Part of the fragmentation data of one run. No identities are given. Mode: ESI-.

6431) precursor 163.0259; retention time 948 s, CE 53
BEGIN PEAKS
91.9880 , 44.68;
91.9929 , 100.00;
93.0346 , 48.37
END PEAKS

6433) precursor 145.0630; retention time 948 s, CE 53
BEGIN PEAKS
57.2407 , 59.86;
60.9986 , 60.94;
67.8182 , 60.69;
85.1223 , 63.13;
91.9921 , 100.00;
111.5083 , 71.09
END PEAKS

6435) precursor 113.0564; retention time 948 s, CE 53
BEGIN PEAKS
68.9958 , 100.00
END PEAKS

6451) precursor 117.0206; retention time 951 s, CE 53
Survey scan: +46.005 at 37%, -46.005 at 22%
BEGIN PEAKS
73.0298 , 100.00;
88.9769 , 10.72;
91.9913 , 14.78;
99.9269 , 15.10;
117.0212 , 28.59
END PEAKS

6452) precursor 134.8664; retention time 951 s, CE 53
BEGIN PEAKS
60.0743 , 9.78;
65.0145 , 42.46;
66.0099 , 13.84;
89.0251 , 32.69;
91.9906 , 22.68;
92.0261 , 100.00;
127.1673 , 8.81;
134.8666 , 54.88
END PEAKS

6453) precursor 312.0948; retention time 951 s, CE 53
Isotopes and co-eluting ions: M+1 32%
BEGIN PEAKS
61.9975 , 18.85;
107.0371 , 27.42;
122.0027 , 18.48;
134.0488 , 100.00;
141.1644 , 20.08;
167.9223 , 22.40
END PEAKS

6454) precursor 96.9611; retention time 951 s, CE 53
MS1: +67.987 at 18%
BEGIN PEAKS
60.0736 , 2.91;
78.9594 , 55.86;
79.9577 , 35.13;
96.9610 , 100.00
END PEAKS

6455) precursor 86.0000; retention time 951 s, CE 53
BEGIN PEAKS
54.3995 , 15.61;
57.4971 , 17.59;
65.7390 , 16.04;
79.4417 , 15.84;
80.4131 , 15.65;
86.0001 , 100.00
END PEAKS

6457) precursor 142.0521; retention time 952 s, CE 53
BEGIN PEAKS
55.6577 , 89.02;
57.1993 , 89.07;
58.8945 , 100.00;
59.8257 , 96.81;
67.6547 , 88.24;
91.9909 , 98.80
END PEAKS

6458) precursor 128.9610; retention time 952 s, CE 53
BEGIN PEAKS
56.9497 , 14.29;
84.9436 , 100.00;
91.9921 , 23.49
END PEAKS

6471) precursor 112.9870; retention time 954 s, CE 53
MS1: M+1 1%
BEGIN PEAKS
68.9959 , 100.00
END PEAKS

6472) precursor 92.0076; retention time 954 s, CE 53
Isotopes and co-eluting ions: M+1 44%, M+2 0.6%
BEGIN PEAKS
60.2138 , 71.00;
71.4356 , 69.29;
71.6219 , 69.82;
80.7315 , 74.61;
82.9697 , 86.18;
90.1372 , 100.00
END PEAKS

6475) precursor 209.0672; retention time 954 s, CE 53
BEGIN PEAKS
68.4593 , 94.78;
79.0309 , 71.39;
81.5846 , 78.76;
125.3932 , 89.21;
135.9506 , 100.00
END PEAKS

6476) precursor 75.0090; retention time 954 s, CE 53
BEGIN PEAKS
73.4911 , 9.35;
75.0091 , 100.00
END PEAKS

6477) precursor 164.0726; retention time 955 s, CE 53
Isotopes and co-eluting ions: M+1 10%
BEGIN PEAKS
50.0228 , 21.40;
50.5583 , 21.06;
60.5898 , 25.32;
66.1004 , 26.73;
68.0456 , 25.71;
68.6691 , 26.00;
75.2850 , 26.90;
91.9916 , 100.00
END PEAKS

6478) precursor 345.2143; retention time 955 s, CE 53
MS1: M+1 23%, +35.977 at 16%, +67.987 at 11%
BEGIN PEAKS
50.8325 , 84.23;
61.7297 , 80.62;
63.0126 , 69.92;
63.8622 , 70.02;
68.9166 , 100.00;
72.1740 , 86.87;
107.5974 , 82.52;
159.4617 , 84.38;
201.5003 , 95.56;
318.7103 , 93.51
END PEAKS

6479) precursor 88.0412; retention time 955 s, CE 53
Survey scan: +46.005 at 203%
BEGIN PEAKS
53.3523 , 28.98;
54.6821 , 36.57;
59.2263 , 37.57;
61.8806 , 31.74;
69.5814 , 40.23;
71.4568 , 36.50;
72.5341 , 37.18;
73.6971 , 39.26;
88.0413 , 100.00
END PEAKS

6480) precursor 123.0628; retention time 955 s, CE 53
BEGIN PEAKS
54.0487 , 58.11;
75.0129 , 75.29;
76.9702 , 69.43;
77.0289 , 100.00;
79.0560 , 63.62
END PEAKS

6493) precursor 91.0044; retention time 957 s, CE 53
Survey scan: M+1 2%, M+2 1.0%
BEGIN PEAKS
50.8979 , 86.67;
59.4618 , 91.36;
69.9724 , 100.00;
71.5120 , 94.97;
73.3697 , 90.48
END PEAKS

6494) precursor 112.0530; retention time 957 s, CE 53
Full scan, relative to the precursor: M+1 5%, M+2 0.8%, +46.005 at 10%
BEGIN PEAKS
60.9050 , 0.86;
69.0096 , 1.52;
84.0391 , 0.98;
91.9888 , 1.39;
112.0531 , 100.00
END PEAKS

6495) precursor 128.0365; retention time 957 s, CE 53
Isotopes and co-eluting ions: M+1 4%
BEGIN PEAKS
52.2757 , 10.66;
52.3629 , 10.77;
57.1159 , 11.57;
60.1025 , 13.10;
65.0966 , 13.07;
78.9650 , 12.94;
128.0369 , 100.00
END PEAKS

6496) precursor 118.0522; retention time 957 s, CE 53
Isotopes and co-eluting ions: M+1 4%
BEGIN PEAKS
72.0094 , 58.84;
74.0249 , 100.00;
74.0512 , 12.83;
91.9894 , 17.07;
118.0524 , 30.93
END PEAKS

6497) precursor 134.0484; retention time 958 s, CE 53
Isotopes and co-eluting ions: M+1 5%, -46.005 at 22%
BEGIN PEAKS
91.9908 , 44.60;
92.0265 , 22.14;
107.0377 , 54.30;
134.0488 , 100.00
END PEAKS

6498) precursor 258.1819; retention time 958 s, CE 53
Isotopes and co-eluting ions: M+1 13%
BEGIN PEAKS
91.9885 , 100.00;
91.9935 , 77.59;
167.9235 , 49.00;
189.9020 , 61.04;
258.1824 , 82.28
END PEAKS

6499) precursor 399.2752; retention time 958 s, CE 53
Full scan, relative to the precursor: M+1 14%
BEGIN PEAKS
55.0180 , 60.89;
91.9900 , 100.00;
125.7209 , 63.77
END PEAKS

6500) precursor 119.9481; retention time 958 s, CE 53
BEGIN PEAKS
61.9884 , 100.00;
61.9911 , 14.48
END PEAKS

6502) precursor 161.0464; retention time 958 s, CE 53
BEGIN PEAKS
55.0022 , 41.67;
73.0296 , 51.41;
104.9874 , 100.00
END PEAKS

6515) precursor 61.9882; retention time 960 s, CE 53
BEGIN PEAKS
61.9883 , 100.00
END PEAKS

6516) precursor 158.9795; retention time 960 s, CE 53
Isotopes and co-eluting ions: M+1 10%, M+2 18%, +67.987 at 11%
BEGIN PEAKS
61.9890 , 10.90;
75.9851 , 11.49;
91.9895 , 20.59;
102.9897 , 100.00;
128.9292 , 11.74;
130.9850 , 50.39
END PEAKS

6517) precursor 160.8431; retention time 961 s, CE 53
BEGIN PEAKS
51.1858 , 25.20;
51.8917 , 17.68;
56.2164 , 19.07;
78.2686 , 21.18;
114.2184 , 23.83;
160.8434 , 100.00
END PEAKS

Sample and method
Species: Mus musculus
Instrument: Thermo Q Exactive Orbitrap
Study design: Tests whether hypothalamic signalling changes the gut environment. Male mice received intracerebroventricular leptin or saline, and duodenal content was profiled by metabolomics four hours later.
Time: 4 h after injection
Material: duodenum intestinal content
Treatment: vehicle (saline)
This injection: treatment group: Vehicle; sample source: Intestinal content
Dataset: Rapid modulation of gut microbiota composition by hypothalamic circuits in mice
